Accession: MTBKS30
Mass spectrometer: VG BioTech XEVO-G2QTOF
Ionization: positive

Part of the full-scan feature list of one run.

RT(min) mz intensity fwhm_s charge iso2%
6.20 441.292 2.4e2 1 - -
6.20 560.294 1.7e2 1 - -
6.20 139.986 1.7e2 1 - -
6.21 169.979 3.2e2 5 - -
6.21 511.188 3.1e2 4 - -
6.21 401.354 1.8e2 1 - -
6.21 147.930 1.8e2 8 - -
6.21 295.226 1.7e2 5 - -
6.21 223.989 1.6e2 4 - -
6.21 401.367 1.4e2 3 - -
6.21 511.198 3.4e2 4 - -
6.21 182.983 2.1e2 1 - -
6.21 169.126 1.6e2 1 - -
6.22 102.012 1.6e2 4 - -
6.22 133.102 1.4e2 4 - -
6.22 154.966 1.3e2 3 - -
6.22 143.041 2.0e2 4 - -
6.24 169.123 2.5e2 3 - -
6.24 171.151 1.6e2 4 - -
6.25 153.128 1.9e2 4 - -
6.25 483.203 1.6e2 3 - -
6.25 197.155 1.3e2 5 - -
6.25 677.231 1.3e2 2 - -
6.26 156.991 1.5e2 6 - -
6.26 691.255 2.2e2 2 - -
6.27 400.352 2.1e2 2 - -
6.27 713.175 1.3e2 2 - -
6.27 676.244 1.8e2 2 - -
6.27 223.172 1.8e2 2 - -
6.28 400.361 2.7e2 2 - -
6.28 169.977 3.6e2 5 - -
6.28 449.105 1.5e2 2 - -
6.28 691.245 1.3e2 2 - -
6.28 190.956 1.3e2 2 - -
6.30 595.183 1.5e2 1 - -
6.30 139.987 2.2e2 5 - -
6.30 171.993 1.5e2 2 - -
6.30 139.112 1.3e2 5 - -
6.30 135.118 1.3e2 1 - -
6.30 130.966 2.0e2 5 - -
6.31 830.391 2.2e2 2 - -
6.31 169.126 1.8e2 3 - -
6.31 609.162 1.7e2 2 - -
6.31 113.018 1.6e2 1 - -
6.31 600.277 1.2e2 2 - -
6.31 634.309 2.8e2 2 - -
6.31 128.950 2.1e2 4 - -
6.31 199.987 1.7e2 3 - -
6.31 449.114 1.5e2 2 - -
6.31 223.989 1.3e2 2 - -
6.32 223.166 1.4e2 2 - -
6.32 182.986 1.4e2 4 - -
6.32 165.981 1.2e2 6 - -
6.33 209.150 1.7e2 2 - -
6.34 544.205 3.6e2 3 - -
6.34 565.161 3.4e2 4 - -
6.34 219.173 1.7e2 4 - -
6.34 544.230 4.3e2 4 - -
6.34 90.506 2.0e2 4 - -
6.34 566.150 2.0e2 3 - -
6.34 171.138 1.7e2 6 - -
6.35 545.211 2.7e2 3 - -
6.35 130.048 1.8e2 2 - -
6.35 171.150 1.8e2 2 - -
6.35 453.265 1.4e2 2 - -
6.35 223.985 1.4e2 1 - -
6.36 113.017 1.9e2 3 - -
6.36 184.989 1.6e2 4 - -
6.37 295.225 4.2e2 2 - -
6.37 169.977 3.3e2 7 - -
6.37 135.115 1.4e2 4 - -
6.37 154.988 1.2e2 1 - -
6.37 830.395 1.3e2 2 - -
6.38 155.106 3.8e2 4 - -
6.38 102.013 1.8e2 6 - -
6.38 182.960 1.5e2 5 - -
6.38 253.177 1.5e2 4 - -
6.38 173.114 1.2e2 2 - -
6.38 89.506 1.2e2 2 - -
6.38 185.153 1.2e2 2 - -
6.38 109.101 1.8e2 1 - -
6.38 139.984 1.3e2 3 - -
6.38 544.298 1.2e2 4 - -
6.38 94.045 1.2e2 4 - -
6.38 634.297 1.2e2 4 - -
6.38 130.007 3.3e2 3 - -
6.38 294.217 2.2e2 3 - -
6.38 400.358 1.5e2 3 - -
6.39 184.986 3.2e2 7 - -
6.39 186.955 2.5e2 4 - -
6.39 153.125 2.1e2 7 - -
6.39 593.218 1.3e2 3 - -
6.41 512.199 2.5e2 3 - -
6.41 154.993 1.7e2 5 - -
6.41 537.199 1.5e2 3 - -
6.41 223.166 1.3e2 7 - -
6.41 517.261 1.2e2 3 - -
6.42 500.262 3.3e2 3 - -
6.42 537.184 1.9e2 3 - -
6.42 511.193 3.7e2 1 - -
6.42 169.120 1.5e2 7 - -
6.43 130.967 2.4e2 3 - -
6.43 190.958 1.9e2 7 - -
6.43 481.230 1.6e2 4 - -
6.43 743.391 1.2e2 2 - -
6.43 565.212 3.7e2 2 - -
6.43 521.187 3.2e2 3 - -
6.43 483.218 2.0e2 4 - -
6.44 515.229 3.7e2 4 1 -
6.44 634.309 1.8e2 2 - -
6.44 594.254 2.5e2 4 - -
6.44 672.271 2.1e2 1 - -
6.44 128.949 2.1e2 1 - -
6.44 223.989 1.8e2 5 - -
6.44 186.984 1.6e2 2 - -
6.45 710.243 2.2e2 1 - -
6.45 742.383 2.2e2 2 - -
6.45 580.322 2.2e2 5 - -
6.45 188.958 1.7e2 4 - -
6.45 521.205 1.4e2 2 - -
6.45 673.301 1.3e2 2 - -
6.45 90.502 1.3e2 4 - -
6.45 500.268 2.6e2 2 - -
6.45 675.241 2.5e2 4 - -
6.45 171.135 1.7e2 6 - -
6.45 654.270 1.6e2 1 - -
6.45 111.521 2.6e2 5 - -
6.46 163.040 3.6e2 4 - -
6.46 91.504 1.4e2 1 - -
6.46 293.213 1.4e2 2 - -
6.46 110.019 3.9e2 6 - -
6.46 672.282 3.5e2 3 - -
6.46 143.040 2.7e2 2 - -
6.46 535.245 1.9e2 1 - -
6.46 692.373 1.7e2 3 - -
6.47 139.988 2.4e2 8 - -
6.47 553.249 3.7e2 2 - -
6.47 182.989 1.5e2 2 - -
6.48 590.218 2.8e2 1 - -
6.48 535.230 2.4e2 2 - -
6.48 190.958 2.1e2 2 - -
6.48 184.991 1.2e2 2 - -
6.48 595.259 1.4e2 1 - -
6.48 171.149 1.4e2 2 - -
6.48 195.992 1.4e2 2 - -
6.48 111.524 1.3e2 2 - -
6.48 148.061 1.3e2 4 - -
6.48 209.156 1.3e2 5 - -
6.48 553.240 3.2e2 2 - -
6.48 426.305 1.3e2 4 - -
6.49 555.178 1.4e2 2 - -
6.49 110.022 2.6e2 3 - -
6.49 153.124 1.8e2 4 - -
6.49 673.357 1.3e2 2 - -
6.50 128.948 1.4e2 3 - -
6.50 223.175 1.3e2 2 - -
6.50 425.315 4.3e2 2 - -
6.50 90.506 3.7e2 1 - -
6.50 186.955 3.0e2 1 - -
6.50 830.398 3.0e2 1 - -
6.50 149.928 1.3e2 6 - -
6.51 355.103 1.3e2 1 - -
6.51 186.980 1.3e2 8 - -
6.51 407.299 2.7e2 1 - -
6.51 163.037 1.7e2 3 - -
6.51 197.157 1.7e2 2 - -
6.51 184.985 4.3e2 1 - -
6.52 169.981 2.8e2 2 - -
6.52 112.517 1.5e2 3 - -
6.52 90.507 3.5e2 3 - -
6.52 425.300 1.5e2 3 - -
6.52 102.014 1.3e2 2 - -
6.52 128.951 2.5e2 3 - -
6.52 171.138 1.6e2 3 - -
6.53 565.213 2.9e2 1 - -
6.53 171.992 1.5e2 4 - -
6.53 90.509 2.2e2 2 - -
6.53 830.390 1.9e2 3 1 -
6.53 148.059 1.4e2 2 - -
6.54 139.986 2.6e2 1 - -
6.54 149.932 1.8e2 1 - -
6.54 443.328 1.4e2 2 - -
6.54 295.230 2.5e2 3 - -
6.54 113.016 2.1e2 1 - -
6.54 525.273 1.5e2 2 - -
6.54 165.981 1.6e2 1 - -
6.55 620.318 2.0e2 1 - -
6.55 143.043 2.0e2 2 - -
6.55 566.220 1.3e2 3 - -
6.55 188.957 1.3e2 3 - -
6.55 182.982 1.2e2 3 - -
6.55 171.144 2.9e2 7 - -
6.55 186.953 1.7e2 4 - -
6.56 130.008 3.1e2 7 - -
6.56 163.039 2.5e2 8 - -
6.59 153.125 2.2e2 3 - -
6.59 154.990 1.9e2 3 - -
6.59 94.045 1.7e2 3 - -
6.59 293.210 1.7e2 3 - -
6.60 169.976 3.1e2 5 - -
